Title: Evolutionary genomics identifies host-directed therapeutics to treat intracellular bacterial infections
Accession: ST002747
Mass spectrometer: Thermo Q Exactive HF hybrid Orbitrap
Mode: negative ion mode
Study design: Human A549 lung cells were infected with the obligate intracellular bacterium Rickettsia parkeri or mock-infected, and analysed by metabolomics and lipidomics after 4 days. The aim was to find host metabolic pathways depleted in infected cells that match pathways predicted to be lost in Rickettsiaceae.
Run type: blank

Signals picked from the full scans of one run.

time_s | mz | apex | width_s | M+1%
32 | 413.2183 | 7.7e4 | 7 | -
32 | 480.2452 | 7.7e4 | 4 | -
32 | 476.1776 | 7.2e4 | 4 | -
32 | 612.2883 | 7.0e4 | 3 | -
32 | 373.1869 | 2.3e5 | 7 | 22
32 | 271.1917 | 2.3e5 | 3 | -
32 | 492.2093 | 1.7e5 | 6 | 24
32 | 356.1713 | 1.6e5 | 2 | -
32 | 450.1983 | 1.2e5 | 3 | -
32 | 506.2246 | 1.1e5 | 5 | -
32 | 512.2354 | 1.0e5 | 4 | 37
32 | 315.1367 | 1.0e5 | 2 | -
32 | 505.2659 | 9.8e4 | 5 | -
32 | 434.2028 | 8.2e4 | 3 | -
32 | 594.2780 | 8.0e4 | 2 | -
32 | 355.2492 | 7.9e4 | 5 | -
32 | 432.1879 | 7.9e4 | 1 | -
32 | 528.2304 | 7.3e4 | 2 | -
32 | 415.2705 | 7.3e4 | 3 | -
32 | 474.1983 | 7.1e4 | 3 | -
32 | 424.1826 | 7.1e4 | 4 | -
32 | 564.2675 | 6.8e4 | 3 | -
32 | 578.2462 | 6.8e4 | 6 | -
32 | 498.2198 | 1.6e5 | 4 | 34
32 | 452.1779 | 1.2e5 | 6 | -
32 | 480.2089 | 1.1e5 | 5 | -
32 | 313.2022 | 1.0e5 | 6 | -
32 | 552.2303 | 9.6e4 | 4 | -
32 | 534.2197 | 9.2e4 | 4 | -
32 | 443.2287 | 7.8e4 | 7 | -
32 | 550.2150 | 7.7e4 | 4 | -
32 | 614.3039 | 7.1e4 | 6 | -
32 | 297.9591 | 6.8e4 | 2 | -
32 | 311.1865 | 2.8e5 | 2 | 31
32 | 433.2081 | 1.7e5 | 5 | -
32 | 450.1619 | 1.1e5 | 4 | -
32 | 357.2284 | 1.1e5 | 7 | -
32 | 566.2459 | 1.1e5 | 5 | -
32 | 420.1877 | 9.8e4 | 4 | -
32 | 662.5377 | 9.4e4 | 3 | -
32 | 466.2297 | 8.6e4 | 3 | -
32 | 399.2389 | 7.9e4 | 5 | -
32 | 562.2517 | 7.8e4 | 3 | -
32 | 608.2577 | 7.5e4 | 3 | -
33 | 494.2249 | 1.9e5 | 3 | -
33 | 550.2514 | 1.6e5 | 4 | -
33 | 568.2621 | 1.1e5 | 4 | -
33 | 475.2551 | 9.5e4 | 4 | -
33 | 401.2181 | 8.8e4 | 6 | -
33 | 487.2551 | 7.7e4 | 5 | -
33 | 301.2022 | 6.8e4 | 7 | -
33 | 227.1650 | 2.0e5 | 7 | -
33 | 223.1336 | 1.7e5 | 3 | -
33 | 538.2513 | 1.4e5 | 4 | 29
33 | 556.2615 | 1.2e5 | 4 | 35
33 | 476.2141 | 1.0e5 | 4 | -
33 | 461.2396 | 9.4e4 | 8 | -
33 | 357.2648 | 8.6e4 | 3 | -
33 | 592.2625 | 7.0e4 | 3 | -
33 | 536.2357 | 1.3e5 | 6 | -
33 | 482.2247 | 1.3e5 | 6 | -
33 | 435.2240 | 1.2e5 | 3 | -
33 | 580.2618 | 7.4e4 | 3 | -
33 | 357.1921 | 1.7e5 | 7 | -
33 | 415.2339 | 1.2e5 | 5 | -
33 | 327.2541 | 1.1e5 | 3 | -
33 | 520.2409 | 9.6e4 | 7 | -
33 | 534.2565 | 9.0e4 | 9 | -
33 | 327.2179 | 9.0e4 | 4 | -
33 | 299.0062 | 7.5e4 | 6 | -
33 | 224.1653 | 2.8e5 | 2 | 14
33 | 493.2658 | 1.1e5 | 3 | -
33 | 371.2441 | 8.5e4 | 6 | -
33 | 518.2250 | 7.6e4 | 5 | -
33 | 596.2939 | 7.2e4 | 7 | -
34 | 552.2672 | 1.3e5 | 5 | 30
34 | 323.1865 | 9.4e4 | 3 | -
34 | 389.2183 | 7.2e4 | 6 | -
34 | 548.2731 | 7.1e4 | 1 | -
34 | 522.2563 | 1.0e5 | 5 | -
34 | 362.1723 | 9.8e4 | 2 | -
34 | 536.2722 | 8.9e4 | 6 | -
34 | 489.2343 | 8.2e4 | 9 | -
34 | 598.3090 | 7.0e4 | 5 | -
34 | 249.1496 | 1.4e5 | 4 | 25
34 | 464.2140 | 9.6e4 | 4 | -
34 | 419.2293 | 1.1e5 | 8 | -
34 | 293.1430 | 9.9e4 | 2 | -
34 | 489.2709 | 9.8e4 | 6 | -
34 | 403.2339 | 8.3e4 | 7 | -
35 | 283.1917 | 1.6e5 | 5 | -
36 | 477.2706 | 1.3e5 | 4 | -
36 | 285.2072 | 2.2e5 | 4 | 30
36 | 540.2670 | 1.4e5 | 7 | -
36 | 325.2386 | 8.3e4 | 4 | -
36 | 592.2990 | 6.8e4 | 5 | -
37 | 243.1964 | 2.7e5 | 4 | -
37 | 423.2980 | 1.1e5 | 3 | -
37 | 381.0095 | 9.6e4 | 8 | -
37 | 489.2547 | 9.5e4 | 2 | -
